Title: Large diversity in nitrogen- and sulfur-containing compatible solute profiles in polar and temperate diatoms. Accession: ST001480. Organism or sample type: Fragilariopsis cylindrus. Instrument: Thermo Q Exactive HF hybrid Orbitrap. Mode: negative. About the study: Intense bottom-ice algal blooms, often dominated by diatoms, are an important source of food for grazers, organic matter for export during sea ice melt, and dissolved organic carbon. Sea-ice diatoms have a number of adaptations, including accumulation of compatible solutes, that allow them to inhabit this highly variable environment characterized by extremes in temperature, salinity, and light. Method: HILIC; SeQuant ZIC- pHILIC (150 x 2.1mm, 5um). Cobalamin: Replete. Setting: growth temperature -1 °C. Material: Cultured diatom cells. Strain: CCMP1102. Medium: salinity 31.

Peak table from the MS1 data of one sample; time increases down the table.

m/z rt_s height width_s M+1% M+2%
228.089 1136 1.6e5 17 - -
112.984 1136 1.4e5 18 - -
190.073 1137 2.5e5 11 - -
61.005 1137 2.3e5 13 - -
203.093 1137 1.5e5 14 - -
61.017 1138 3.1e5 10 - -
183.067 1139 1.8e5 13 - -
188.057 1139 1.6e5 21 - -
174.067 1139 1.5e5 12 - -
122.035 1140 7.6e5 5 - -
175.062 1140 5.4e5 5 - -
108.019 1140 4.5e5 6 - -
96.056 1140 2.1e5 20 - -
193.073 1140 1.7e5 17 - -
200.094 1140 1.3e5 15 - -
132.019 1140 1.2e5 6 - -
61.027 1141 3.1e5 12 - -
210.078 1141 1.4e5 5 - -
133.059 1141 1.4e5 16 - -
188.939 1142 1.1e5 10 - -
171.012 1142 1.0e5 26 - -
113.023 1145 1.4e5 10 - -
88.039 1145 1.4e5 27 - -
101.060 1145 1.4e5 10 - -
245.162 1145 1.4e5 11 - -
99.008 1145 1.3e5 6 - -
61.005 1146 2.1e5 6 - -
166.054 1146 1.2e5 17 - -
61.115 1148 7.4e5 8 - -
60.869 1148 6.6e5 6 - -
60.978 1148 2.3e5 30 - -
88.003 1150 1.6e5 32 - -
174.067 1150 1.5e5 13 - -
188.939 1151 1.5e5 4 - -
90.009 1152 6.9e5 5 - -
60.869 1152 6.8e5 16 - -
193.073 1152 2.0e5 7 - -
210.078 1152 1.9e5 7 - -
61.009 1152 1.8e5 6 - -
188.057 1152 1.7e5 8 - -
176.046 1152 1.5e5 8 - -
142.040 1152 1.4e5 7 - -
191.057 1152 1.4e5 9 - -
158.046 1152 1.3e5 9 - -
133.059 1152 1.2e5 6 - -
204.089 1152 1.1e5 7 - -
161.083 1152 1.0e5 5 - -
157.051 1153 5.9e5 6 - -
121.040 1153 4.6e5 7 - -
146.072 1153 2.5e5 7 - -
139.050 1153 1.7e5 6 - -
203.094 1153 1.6e5 6 - -
213.088 1153 1.4e5 8 - -
60.974 1153 1.4e5 7 - -
108.039 1153 1.4e5 9 - -
225.089 1153 1.4e5 5 - -
189.078 1154 4.6e5 14 - -
134.071 1154 2.3e5 8 - -
94.029 1154 1.8e5 4 - -
205.073 1154 1.8e5 6 - -
165.077 1154 1.5e5 14 - -
98.035 1154 1.4e5 7 - -
164.082 1154 1.1e5 9 - -
108.056 1155 1.5e5 8 - -
157.011 1155 9.9e4 14 - -
191.093 1155 9.6e4 8 - -
245.162 1157 1.3e5 16 - -
331.148 1157 1.8e5 35 - -
228.089 1157 1.4e5 8 - -
226.073 1157 8.2e4 10 - -
61.004 1158 3.1e5 29 - -
185.083 1158 1.5e5 10 - -
61.027 1160 3.0e5 11 - -
158.072 1160 1.1e5 8 - -
60.979 1161 2.8e5 6 - -
117.018 1161 1.3e5 7 - -
96.976 1162 1.4e5 10 - -
113.023 1162 8.9e4 7 - -
60.957 1163 3.4e5 45 - -
259.023 1163 1.9e5 10 - -
96.056 1163 1.8e5 10 - -
100.039 1163 1.4e5 22 - -
206.163 1163 9.4e4 8 - -
88.039 1164 1.3e5 5 - -
200.094 1164 8.2e4 8 - -
80.964 1165 6.8e5 88 - -
227.495 1166 2.2e5 39 - -
205.073 1166 1.2e5 7 - -
108.056 1166 9.5e4 8 - -
183.067 1167 2.5e5 20 - -
98.955 1167 1.3e5 19 - -
119.060 1167 9.8e4 6 - -
60.869 1168 7.5e5 4 - -
213.074 1168 2.1e5 14 - -
61.027 1169 2.7e5 13 - -
60.974 1169 1.6e5 13 - -
112.984 1169 1.1e5 15 - -
115.075 1170 1.5e5 41 - -
88.039 1170 1.2e5 26 - -
195.086 1170 1.1e5 18 - -
